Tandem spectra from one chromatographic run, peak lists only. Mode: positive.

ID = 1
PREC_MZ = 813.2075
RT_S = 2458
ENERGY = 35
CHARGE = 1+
mass/charge I
271.0980    55
272.0512    38
433.0656    54
434.1027    66
519.1431    4
520.1862    8
566.1854    4
595.1023    5
596.1689    11
637.1661    2
638.2137    9
651.1381    3
652.0865    7
664.1771    4
681.0878    31
682.0966    100
727.2543    5
728.1474    12
770.1603    3
781.3354    5
782.3892    5
796.1439    3

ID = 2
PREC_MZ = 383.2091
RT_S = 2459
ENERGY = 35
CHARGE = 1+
mass/charge I
143.0240    8
163.0014    18
179.0219    8
191.1897    10
201.0165    10
221.2704    4
248.7458    9
252.8224    10
255.2611    15
282.9651    8
291.0515    6
292.1064    12
297.0750    7
298.9189    16
303.2996    10
308.1623    14
310.1475    7
321.2510    5
323.0104    23
326.9497    10
338.2300    12
340.9763    17
346.3874    6
348.9087    6
350.3408    11
351.0533    6
353.3075    14
354.3896    14
355.3119    40
359.9106    11
363.2112    6
365.2796    100
368.3070    4

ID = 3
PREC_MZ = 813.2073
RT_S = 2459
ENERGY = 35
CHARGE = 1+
mass/charge I
271.0577    63
272.0778    44
433.1235    59
434.1797    75
476.0908    2
519.0814    5
520.1525    9
565.2050    3
566.1682    4
595.0284    4
596.1553    10
637.2296    3
638.2401    8
651.1057    3
652.1537    9
664.1160    5
681.2707    34
682.1628    100
727.4944    5
728.1442    12
770.0262    5
781.2209    4
782.3871    5
796.2682    5

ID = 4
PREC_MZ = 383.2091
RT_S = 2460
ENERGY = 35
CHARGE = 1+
mass/charge I
193.1969    8
206.9919    16
219.0240    37
221.0310    4
259.2296    13
267.1481    27
282.8738    6
291.1783    4
292.9698    10
297.0560    6
298.9384    6
309.3055    11
324.9557    15
329.2334    8
337.3323    29
338.2833    6
342.0868    7
350.1456    30
352.2486    8
353.2430    30
355.3227    11
365.1128    100
366.9391    7
368.1826    17
375.0868    10

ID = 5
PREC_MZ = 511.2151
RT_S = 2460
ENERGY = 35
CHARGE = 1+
mass/charge I
347.2352    2
453.2569    100
454.3314    7
475.4142    5
493.2184    20

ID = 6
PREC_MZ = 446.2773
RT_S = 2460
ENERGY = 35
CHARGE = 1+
mass/charge I
147.0303    5
147.9876    3
365.2859    24
366.2074    100

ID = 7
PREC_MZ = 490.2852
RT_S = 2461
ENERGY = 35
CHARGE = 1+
mass/charge I
456.3153    4
474.0664    100

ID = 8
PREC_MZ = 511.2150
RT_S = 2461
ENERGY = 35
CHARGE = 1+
mass/charge I
347.2023    2
453.2501    100
454.2526    5
475.3844    4
493.2480    14

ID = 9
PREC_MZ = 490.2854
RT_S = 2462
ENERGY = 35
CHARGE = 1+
mass/charge I
455.5508    2
456.1590    7
473.6718    50
474.2762    100

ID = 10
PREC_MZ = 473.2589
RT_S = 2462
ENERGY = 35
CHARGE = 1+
mass/charge I
147.0892    23
174.9225    6
177.0678    34
190.8510    28
207.1399    7
219.0014    5
221.0905    10
235.0074    62
243.0784    5
251.1840    7
253.0304    4
265.0354    15
279.0006    26
295.1662    4
297.0517    15
308.9875    7
311.2318    6
323.0282    22
327.2720    3
333.1519    12
339.0981    11
341.1450    6
351.2043    9
353.1401    6
365.1546    4
367.0918    27
371.2722    9
382.9538    4
385.2025    25
408.9135    5
411.1180    8
415.3240    6
427.0443    39
429.1858    36
437.1146    8
455.1396    100

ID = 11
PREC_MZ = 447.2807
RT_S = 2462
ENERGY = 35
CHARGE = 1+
mass/charge I
147.1109    5
148.0504    3
235.9688    4
365.3263    26
366.2186    100
429.2496    4

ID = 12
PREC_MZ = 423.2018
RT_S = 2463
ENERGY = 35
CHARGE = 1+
mass/charge I
405.2702    100
406.2368    6

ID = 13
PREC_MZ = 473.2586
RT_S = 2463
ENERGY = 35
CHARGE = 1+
mass/charge I
147.0181    18
164.9981    3
175.0186    13
177.0145    33
191.0494    20
207.1313    12
221.0521    15
235.0671    75
241.1731    3
243.0782    7
251.1527    11
253.0341    4
265.0956    14
267.2977    3
279.1828    42
295.1599    5
297.2771    17
309.1762    17
322.9012    29
327.2274    4
333.0295    10
339.0479    10
341.2905    5
351.0536    10
353.1628    3
367.0804    25
371.1845    24
383.2091    4
385.1096    21
411.1380    14
415.3832    5
426.9867    33
429.2534    40
437.1514    11
455.1308    100
456.2730    4

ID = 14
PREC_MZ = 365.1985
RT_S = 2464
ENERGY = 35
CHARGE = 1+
mass/charge I
146.9098    100
147.9874    86
189.9835    20
191.0850    35
191.9687    45
198.9159    3
203.1892    4
211.9070    2
234.0191    30
235.0095    14
235.9546    31
244.1826    3
250.3158    2
259.9112    6
274.1663    8
278.2027    26
278.9348    3
280.1094    7
282.2765    3
283.1274    9
284.9676    9
286.3468    3
288.2559    3
307.1277    3
317.8351    5
321.1943    4
322.1883    16
324.2229    5
325.3096    4
336.0090    4
339.4037    3
348.2686    20
349.0938    6
352.0697    4

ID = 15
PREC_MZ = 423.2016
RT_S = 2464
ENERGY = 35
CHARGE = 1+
mass/charge I
405.2019    100
406.2593    6

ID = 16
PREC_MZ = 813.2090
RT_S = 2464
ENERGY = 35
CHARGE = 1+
mass/charge I
271.0414    53
272.0456    38
273.1587    21
287.0626    76
317.2347    6
433.0814    47
434.1373    41
435.1299    54
519.0341    4
520.1013    5
521.1479    6
549.1656    3
565.1453    12
566.3353    21
567.1431    25
595.2687    4
596.1823    6
597.1694    7
638.1971    5
639.1174    5
652.1848    2
653.2357    8
665.2761    5
681.0886    18
682.1899    49
683.2249    100
727.8538    3
729.1387    17
771.1116    4
782.2181    4
796.1977    2
797.1149    7

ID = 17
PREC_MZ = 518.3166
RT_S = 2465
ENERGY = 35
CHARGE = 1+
mass/charge I
177.0606    2
191.0112    3
235.0659    7
265.0364    3
279.1160    4
323.0450    4
366.9813    4
385.1000    2
427.1537    5
455.1298    10
473.1596    100
500.2186    2

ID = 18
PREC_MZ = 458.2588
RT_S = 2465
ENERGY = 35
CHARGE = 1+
mass/charge I
133.0440    3
279.1119    100

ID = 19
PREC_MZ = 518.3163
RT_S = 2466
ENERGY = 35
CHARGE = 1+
mass/charge I
177.0583    2
191.0660    3
221.0305    3
234.9888    7
265.1708    2
278.9610    4
323.0039    4
367.0889    3
385.1076    3
427.0970    3
429.2278    3
455.1227    10
473.2225    100
500.1511    2

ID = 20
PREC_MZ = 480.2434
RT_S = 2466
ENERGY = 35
mass/charge I
151.1791    10
160.1711    7
163.0720    12
213.8118    11
232.2421    11
257.2204    14
258.8900    17
283.0399    9
301.0404    19
302.2779    16
312.2744    12
317.2010    25
318.1869    85
319.3544    8
331.1072    17
349.0952    24
349.9456    15
359.3020    17
377.3620    15
391.1641    16
400.3916    8
405.1578    8
415.7778    29
419.0443    69
434.3031    28
435.4273    22
437.4607    9
438.1349    40
439.2403    16
442.2733    26
444.9421    19
452.4005    19
455.0248    65
462.2859    100
462.9630    27
468.2633    20

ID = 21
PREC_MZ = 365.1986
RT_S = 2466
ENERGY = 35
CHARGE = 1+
mass/charge I
103.0849    4
144.9314    5
147.0022    100
147.9983    70
184.8347    4
189.0494    3
190.0101    11
191.1341    4
192.1150    23
203.8699    6
230.9888    4
232.9351    4
236.1249    21
241.7954    2
246.7797    5
253.2773    2
264.3054    6
274.2496    8
276.1738    6
276.8279    5
277.9648    22
292.1145    10
293.1603    3
302.0443    7
306.0095    2
309.1649    11
320.9875    6
324.3234    4
335.9751    3
337.8787    9
339.2695    3
343.1245    3
348.1984    10
351.9039    12

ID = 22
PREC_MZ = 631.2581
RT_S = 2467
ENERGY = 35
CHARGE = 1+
mass/charge I
188.0295    9
231.1225    15
289.2842    9
293.3669    6
296.8980    10
383.1537    8
411.3298    11
427.0701    7
429.0107    6
439.2875    7
448.2965    7
448.9676    8
451.4476    10
455.3872    66
464.1572    8
469.2655    22
477.3691    10
483.2825    17
485.3029    8
490.2721    11
501.2554    9
509.3619    6
517.4771    13
531.2969    6
533.1803    7
543.2929    16
549.5611    10
551.4039    8
553.1035    11
555.4139    9
572.5892    13
583.4946    7
587.3802    47
595.3451    14
613.2634    100
621.8814    15

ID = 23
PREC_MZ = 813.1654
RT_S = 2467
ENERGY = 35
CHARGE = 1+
mass/charge I
271.0897    35
317.1941    14
359.1862    5
433.0500    44
479.1049    2
519.1691    5
547.1648    7
565.0724    100
589.2008    3
595.1017    5
607.0795    5
637.1766    4
651.0374    5
681.0735    47
727.1633    6
795.1180    6

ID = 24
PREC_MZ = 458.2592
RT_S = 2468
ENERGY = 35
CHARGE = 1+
mass/charge I
279.1182    100

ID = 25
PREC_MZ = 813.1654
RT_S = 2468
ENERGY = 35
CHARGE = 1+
mass/charge I
271.0784    64
272.1165    37
317.1115    13
318.0960    10
359.0995    2
360.3038    5
433.1031    62
434.2175    68
519.1027    7
520.2229    8
547.3270    6
548.2761    8
565.0701    32
566.1607    81
590.0663    5
595.0858    7
596.0954    8
608.0162    7
637.3098    3
638.2758    8
651.0863    4
652.1808    9
664.2591    3
681.1996    44
682.1688    100
726.9628    5
728.1130    16
795.5862    2
796.2827    9

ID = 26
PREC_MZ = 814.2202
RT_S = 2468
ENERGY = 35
mass/charge I
271.1526    55
272.1347    26
317.2092    10
318.2155    13
359.1562    7
360.1429    6
433.0461    48
434.1037    59
519.1992    5
520.1548    6
547.1485    5
548.0327    8
565.0789    44
566.1013    100
589.4955    3
590.2120    4
595.1177    4
596.1522    11
608.0784    9
637.1806    2
638.2849    7
651.1735    4
652.1835    6
664.1683    3
681.1285    21
682.2509    99
727.5151    5
728.2217    9
770.1397    4
777.6415    2
778.2642    3
796.0988    16

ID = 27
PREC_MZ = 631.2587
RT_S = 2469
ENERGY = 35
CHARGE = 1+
mass/charge I
183.1164    9
251.1547    12
275.3219    17
291.3031    6
296.8868    5
317.1751    6
344.8399    7
365.3454    14
393.1891    12
394.9850    8
437.3088    6
449.0492    6
451.0455    14
455.3219    52
469.0160    11
481.2484    29
499.2953    27
509.4154    6
534.8986    6
545.1956    13
546.9383    6
549.1065    6
553.3596    9
555.3152    7
559.3303    7
564.9305    8
571.8046    5
578.0755    7
585.5274    5
587.3387    47
595.3500    20
599.4991    15
605.9090    7
612.7784    35
613.4778    100
622.3245    29

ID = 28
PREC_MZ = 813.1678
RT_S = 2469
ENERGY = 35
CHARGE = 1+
mass/charge I
271.0482    15
317.0861    17
359.1994    6
433.0850    19
479.1136    3
547.2189    7
565.0784    100
589.1625    3
595.1198    2
607.0159    5
651.0878    2
681.0979    20
727.1431    3
794.9716    7

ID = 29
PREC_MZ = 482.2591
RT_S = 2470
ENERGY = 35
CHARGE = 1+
mass/charge I
171.0472    11
258.8883    4
261.0866    6
284.8146    4
288.2169    7
303.0780    7
314.1517    4
316.3188    4
331.2879    5
332.7427    16
347.1419    6
351.2118    5
359.7216    5
377.1678    8
402.3849    10
403.1041    8
410.3290    6
410.9342    6
412.4982    8
416.3623    5
422.4239    8
423.4356    7
424.1978    8
428.1635    10
436.7500    6
439.3871    5
440.1972    4
446.4150    17
447.2597    7
455.6593    11
457.2307    17
464.4035    100
465.1166    58
467.2654    5
469.8311    9
473.1560    27

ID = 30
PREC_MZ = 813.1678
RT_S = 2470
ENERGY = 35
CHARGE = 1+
mass/charge I
271.0787    26
272.1122    16
317.1782    18
318.2076    11
359.1772    8
360.0966    5
433.1569    32
434.1870    32
480.0609    2
519.1337    3
520.2308    4
530.2123    4
547.0881    6
548.0839    11
565.1210    46
566.1152    100
589.1332    3
590.2872    5
595.1041    2
596.1668    7
607.2064    3
608.1810    5
637.4449    2
638.3384    3
652.2703    4
681.1535    17
682.1645    50
728.1086    6
760.1362    2
769.6047    3
778.0190    3
782.3726    2
796.2045    13

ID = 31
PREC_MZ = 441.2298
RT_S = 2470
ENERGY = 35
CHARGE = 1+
mass/charge I
147.0266    15
205.0146    100
219.0928    7
223.1482    3
277.1502    20
295.2097    74
321.1665    4
423.2512    36

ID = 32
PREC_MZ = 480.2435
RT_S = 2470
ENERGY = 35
mass/charge I
150.9930    8
165.0591    7
197.0613    14
209.1008    7
231.0828    10
279.2270    12
283.0481    9
300.1837    7
307.3793    7
317.0396    21
318.0994    60
319.0741    19
331.9487    8
337.1575    12
361.7412    6
363.2998    7
378.2770    11
381.9859    7
404.0257    7
410.0673    15
418.4403    6
420.3876    14
421.3383    7
422.3050    7
434.0601    7
435.8343    33
437.2520    38
438.2843    69
440.2558    13
445.0158    43
451.2740    13
453.2316    7
462.1942    100
463.2568    9
466.7433    9
471.3225    30

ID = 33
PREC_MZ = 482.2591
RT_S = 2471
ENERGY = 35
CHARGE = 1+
mass/charge I
153.1251    7
162.9357    9
170.9602    24
199.0097    7
213.0152    5
241.1303    6
260.9463    6
268.1522    7
283.7401    8
297.2098    6
303.1893    7
305.1436    11
313.6696    6
315.0979    8
345.3072    5
350.1405    5
351.2071    6
352.2265    15
367.2430    9
369.2173    6
382.2693    6
386.9901    8
388.9405    5
399.4380    5
405.1243    6
416.2211    5
418.4591    14
424.6587    12
429.3212    5
434.2956    5
436.1505    9
440.5106    5
446.2050    26
447.1552    8
464.2531    73
464.8679    100

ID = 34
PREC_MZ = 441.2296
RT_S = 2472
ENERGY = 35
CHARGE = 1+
mass/charge I
146.9346    16
204.9911    100
219.0292    7
223.1566    3
277.2010    16
295.1773    74
321.2245    4
423.2261    35

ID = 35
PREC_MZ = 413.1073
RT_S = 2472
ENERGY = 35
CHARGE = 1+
mass/charge I
145.1683    8
146.0753    11
163.1811    8
224.2333    8
240.8806    9
249.1828    8
251.0856    16
254.9528    4
259.1580    6
288.8510    4
293.2363    13
311.1439    9
313.1926    24
325.0396    21
326.0071    7
327.2563    11
339.7355    8
341.2745    11
352.4053    9
364.8642    11
366.8530    30
368.1661    39
379.3192    5
383.3141    24
385.3061    25
389.1756    10
394.6731    53
395.3580    100
398.3930    16

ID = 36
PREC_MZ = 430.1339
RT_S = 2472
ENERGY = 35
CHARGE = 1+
mass/charge I
142.8867    13
148.1695    9
173.1209    10
174.2090    11
175.1573    12
201.1982    13
202.7592    34
214.2230    15
234.9557    9
249.2846    33
267.0551    72
281.2178    16
288.1840    11
317.2687    13
323.3673    10
327.3392    29
341.7671    36
352.1119    17
355.1176    25
359.3063    11
367.2692    9
370.3761    79
371.2737    14
371.9642    28
376.9891    27
383.9105    14
386.3662    57
393.2651    28
394.7646    95
395.4528    11
401.4569    17
408.2270    13
411.2179    100
412.1236    71
412.9868    25
416.1976    13

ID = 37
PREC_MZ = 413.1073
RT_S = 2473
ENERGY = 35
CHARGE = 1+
mass/charge I
149.1833    16
163.1371    7
175.0907    12
182.9192    6
253.2485    8
279.8849    3
281.0670    5
295.2047    4
305.1024    10
306.8143    4
319.1719    11
323.2211    4
325.2787    9
327.1152    7
336.2056    3
338.9903    6
339.7865    5
341.2233    6
347.2722    5
348.9831    8
352.3071    6
353.2365    24
369.2915    19
385.1653    5
394.4555    37
395.2076    100
403.3482    5

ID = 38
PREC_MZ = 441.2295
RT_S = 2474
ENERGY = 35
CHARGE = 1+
mass/charge I
146.9421    15
205.0703    100
206.0816    5
207.0444    2
221.0841    5
277.0301    3
279.2567    5
295.2224    3
296.3223    8
297.2123    29
424.3617    5
425.2580    30

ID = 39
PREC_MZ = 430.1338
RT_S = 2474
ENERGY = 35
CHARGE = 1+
mass/charge I
211.1550    8
230.8103    2
247.3106    4
249.1663    5
262.9060    5
264.0834    5
267.0897    10
274.2168    12
275.2854    2
281.2208    5
289.0303    6
289.9838    3
309.0606    2
321.3476    3
341.0036    3
353.0161    4
366.2253    7
367.2253    8
370.1361    12
371.4226    3
372.2996    5
375.8559    9
377.0596    17
385.1475    14
386.2813    3
395.1462    100
411.4146    16
412.4326    52
413.0985    41
420.3638    3

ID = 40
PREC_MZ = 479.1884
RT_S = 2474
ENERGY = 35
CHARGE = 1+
mass/charge I
185.1025    3
267.0795    2
297.2201    4
299.1808    5
311.1197    3
313.2984    3
317.1402    59
331.2435    10
336.9532    2
348.8504    6
403.1618    2
417.2906    7
419.1315    3
421.4049    2
435.1759    2
437.2352    100
442.3982    5
443.3216    21
444.0879    8
447.0567    3
460.7361    8
461.3536    31
470.1751    6

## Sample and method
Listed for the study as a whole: Petroselinum crispum, blank sample
Acquired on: LTQ-FT (Thermo Fisher Scientific)
This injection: cultivar: Paramount; treatment: greenhouse grown, 15N labeled; organism: Petroselinum crispum
Project: LC-MS analysis of parsley
